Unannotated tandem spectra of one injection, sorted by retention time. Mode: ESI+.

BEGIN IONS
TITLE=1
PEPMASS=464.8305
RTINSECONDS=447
89.060 100
111.116 63
133.086 58
141.167 35
177.115 68
210.112 40
232.147 40
254.138 36
299.293 38
351.202 43
377.211 36
383.313 79
445.319 36
463.279 66
END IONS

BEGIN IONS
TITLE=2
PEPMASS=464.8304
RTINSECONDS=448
97.103 50
107.090 54
112.117 50
133.084 100
141.162 43
144.088 65
177.104 44
183.126 60
232.123 47
351.214 50
351.717 50
383.317 66
427.380 46
456.322 76
END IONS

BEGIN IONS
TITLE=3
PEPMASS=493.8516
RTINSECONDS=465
89.091 72
133.132 85
144.127 32
166.148 35
177.172 100
221.216 27
322.859 28
373.339 55
377.342 29
481.420 33
483.531 26
485.503 96
486.007 45
486.506 27
END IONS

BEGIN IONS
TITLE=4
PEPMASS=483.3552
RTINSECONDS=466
89.091 40
97.136 21
133.133 100
166.151 14
177.177 46
189.178 15
195.191 13
221.216 13
239.234 15
283.270 16
377.344 22
480.466 18
480.968 15
481.452 17
END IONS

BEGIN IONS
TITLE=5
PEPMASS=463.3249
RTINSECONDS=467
83.102 30
85.117 50
89.074 100
90.079 48
107.092 25
125.151 26
127.168 28
133.110 81
177.143 57
199.160 23
313.360 33
340.296 27
351.260 44
351.762 32
END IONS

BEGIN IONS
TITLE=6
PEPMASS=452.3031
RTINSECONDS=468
107.072 9
133.090 8
134.094 8
177.114 14
298.169 11
323.163 10
329.180 7
419.806 9
435.383 8
437.252 9
441.303 9
449.791 8
450.316 9
452.307 100
END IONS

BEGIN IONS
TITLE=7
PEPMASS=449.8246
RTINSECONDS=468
83.051 60
89.061 100
133.087 78
141.166 57
142.029 57
162.988 62
177.111 91
183.058 69
210.115 64
225.260 86
329.212 76
330.757 69
368.208 59
409.772 59
END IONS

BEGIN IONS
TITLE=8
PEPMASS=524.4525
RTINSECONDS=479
83.087 13
112.122 18
133.087 10
177.112 14
195.119 13
213.029 11
257.196 12
270.303 25
271.315 12
313.314 15
373.198 17
395.208 11
455.339 14
522.596 100
END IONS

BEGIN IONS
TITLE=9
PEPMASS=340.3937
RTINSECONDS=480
240.235 28
262.263 20
270.283 11
296.283 18
323.323 14
340.392 100
END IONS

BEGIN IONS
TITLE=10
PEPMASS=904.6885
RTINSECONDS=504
99.047 19
111.119 18
133.085 20
134.093 19
134.123 21
184.080 19
197.119 23
294.128 20
322.136 21
794.486 21
822.566 22
844.801 19
886.783 19
904.695 100
END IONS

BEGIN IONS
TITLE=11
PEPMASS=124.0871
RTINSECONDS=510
123.071 8
123.093 25
123.949 9
124.039 11
124.086 100
END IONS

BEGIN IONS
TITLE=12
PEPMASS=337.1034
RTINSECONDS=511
100.074 18
125.092 19
191.900 15
222.081 11
292.198 20
297.031 14
335.190 21
337.105 100
END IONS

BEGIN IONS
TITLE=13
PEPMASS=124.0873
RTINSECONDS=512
123.094 16
123.962 15
124.045 11
124.087 100
END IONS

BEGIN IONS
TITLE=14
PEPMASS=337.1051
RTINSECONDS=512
82.946 46
111.085 68
163.143 56
170.072 100
218.864 49
270.988 51
279.089 98
319.268 46
332.828 32
335.179 63
END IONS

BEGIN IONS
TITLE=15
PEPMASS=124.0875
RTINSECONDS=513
95.921 2
124.088 100
END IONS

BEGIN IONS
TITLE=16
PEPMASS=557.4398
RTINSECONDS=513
97.098 10
115.075 9
144.078 9
271.267 10
278.132 9
286.217 12
312.350 11
523.257 10
541.530 10
550.381 9
554.385 12
554.864 9
555.360 11
557.437 100
END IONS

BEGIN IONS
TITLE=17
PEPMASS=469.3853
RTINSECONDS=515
123.115 5
173.156 5
183.115 6
184.889 10
191.175 6
254.247 6
282.283 9
350.309 5
411.095 10
451.353 7
466.534 9
466.830 8
467.361 7
469.387 100
END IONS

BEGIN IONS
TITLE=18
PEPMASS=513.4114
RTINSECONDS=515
133.085 21
169.193 21
190.908 18
212.065 19
308.291 19
373.711 24
420.377 19
420.422 21
436.398 25
459.280 21
510.317 33
510.350 29
511.403 21
513.412 100
END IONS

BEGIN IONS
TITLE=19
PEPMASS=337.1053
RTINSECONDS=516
99.059 20
139.151 4
209.190 17
279.136 9
335.192 25
337.107 100
END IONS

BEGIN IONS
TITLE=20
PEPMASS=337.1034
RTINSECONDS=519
135.117 83
170.996 100
265.152 62
276.087 93
278.212 79
279.136 66
319.148 97
319.283 62
335.190 79
END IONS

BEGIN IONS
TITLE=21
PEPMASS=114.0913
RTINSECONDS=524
113.105 17
114.025 24
114.091 100
END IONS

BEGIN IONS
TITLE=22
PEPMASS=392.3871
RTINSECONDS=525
95.049 13
127.113 7
176.138 7
182.137 7
198.140 7
221.968 9
266.271 9
308.325 7
332.337 8
346.317 7
374.371 9
376.366 9
389.256 8
392.389 100
END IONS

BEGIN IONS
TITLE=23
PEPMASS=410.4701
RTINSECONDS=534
209.020 13
216.883 12
239.107 13
243.127 11
251.126 17
261.075 8
274.085 12
293.210 12
334.210 10
365.282 16
377.312 10
408.281 12
410.471 100
END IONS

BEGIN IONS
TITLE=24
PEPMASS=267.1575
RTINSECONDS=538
252.155 16
267.158 100
END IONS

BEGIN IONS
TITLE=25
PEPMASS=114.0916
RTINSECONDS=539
113.052 16
113.074 27
113.967 9
114.092 100
END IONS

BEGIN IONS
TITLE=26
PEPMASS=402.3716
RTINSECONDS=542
132.081 7
150.098 10
161.132 5
236.062 6
267.172 6
342.783 4
383.061 7
383.771 7
385.361 8
399.650 3
402.373 100
END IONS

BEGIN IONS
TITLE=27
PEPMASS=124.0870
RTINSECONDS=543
123.069 2
123.093 12
124.037 4
124.051 5
124.088 100
END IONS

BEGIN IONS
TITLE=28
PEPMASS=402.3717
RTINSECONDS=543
150.096 17
164.095 7
237.073 7
252.130 4
268.988 7
294.090 6
337.220 8
340.365 6
355.220 10
366.329 6
400.232 3
400.284 7
402.374 100
END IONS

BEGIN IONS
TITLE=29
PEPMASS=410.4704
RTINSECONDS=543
137.126 16
190.792 18
195.122 8
295.920 11
301.226 11
331.173 13
393.278 14
410.473 100
END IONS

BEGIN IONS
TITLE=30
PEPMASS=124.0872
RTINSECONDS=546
83.053 4
124.087 100
END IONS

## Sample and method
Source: Homo sapiens
Instrument: maXis
Study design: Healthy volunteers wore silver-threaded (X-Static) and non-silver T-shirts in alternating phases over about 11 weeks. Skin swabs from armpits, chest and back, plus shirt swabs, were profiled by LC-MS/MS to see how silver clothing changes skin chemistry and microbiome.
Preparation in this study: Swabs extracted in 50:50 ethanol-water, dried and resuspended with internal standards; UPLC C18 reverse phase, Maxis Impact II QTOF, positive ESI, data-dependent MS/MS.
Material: skin swab, lower back
Time: Week 9
Method: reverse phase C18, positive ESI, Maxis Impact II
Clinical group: healthy
Study: Lululemon clothes study
